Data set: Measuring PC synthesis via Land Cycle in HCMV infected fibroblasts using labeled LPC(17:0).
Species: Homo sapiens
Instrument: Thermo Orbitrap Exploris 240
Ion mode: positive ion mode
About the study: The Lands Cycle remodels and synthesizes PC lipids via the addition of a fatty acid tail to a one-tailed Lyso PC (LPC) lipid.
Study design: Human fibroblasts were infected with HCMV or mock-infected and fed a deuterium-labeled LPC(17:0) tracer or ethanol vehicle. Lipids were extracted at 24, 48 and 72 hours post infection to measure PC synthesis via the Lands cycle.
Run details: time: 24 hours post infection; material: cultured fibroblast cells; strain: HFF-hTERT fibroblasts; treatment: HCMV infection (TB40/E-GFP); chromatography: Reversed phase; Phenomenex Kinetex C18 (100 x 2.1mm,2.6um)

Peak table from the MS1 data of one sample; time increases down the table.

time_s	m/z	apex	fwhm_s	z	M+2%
396	765.616	6.2e4	16	-	-
396	378.313	4.8e4	5	-	-
397	738.549	1.1e5	4	-	-
397	562.519	9.4e4	4	1	-
397	698.556	6.7e4	3	-	-
397	716.567	6.7e4	3	-	-
398	512.504	1.6e5	9	1	-
398	871.697	1.4e5	4	1	-
399	790.247	1.3e5	4	1	36
399	773.530	1.2e5	5	-	-
399	751.548	8.7e4	3	-	-
399	282.279	7.8e4	7	-	-
399	886.621	6.9e4	3	-	-
399	549.192	6.1e4	4	-	-
400	880.590	3.0e5	8	1	18
400	638.655	2.5e5	6	1	-
400	863.563	1.7e5	7	1	-
400	528.404	9.9e4	11	-	-
400	864.639	9.2e4	4	-	-
400	559.517	6.8e4	5	-	-
400	811.545	5.4e4	5	-	-
400	834.527	4.6e4	7	-	-
400	341.018	4.8e5	4	1	20
400	885.545	3.3e5	7	1	-
400	603.534	2.9e5	7	1	-
400	360.028	2.9e5	4	-	-
400	728.522	2.4e5	18	-	-
400	565.519	1.9e5	4	1	-
400	373.044	1.7e5	4	-	-
400	357.013	1.4e5	4	-	-
400	907.527	1.3e5	7	1	-
400	748.511	1.1e5	17	-	-
400	324.986	1.0e5	3	-	-
400	802.595	9.6e4	24	1	-
400	842.574	9.1e4	4	1	-
400	624.640	9.0e4	5	-	-
400	427.295	8.4e4	7	-	-
400	401.075	8.2e4	4	-	-
400	1235.798	7.0e4	7	-	-
400	806.589	5.9e4	3	-	-
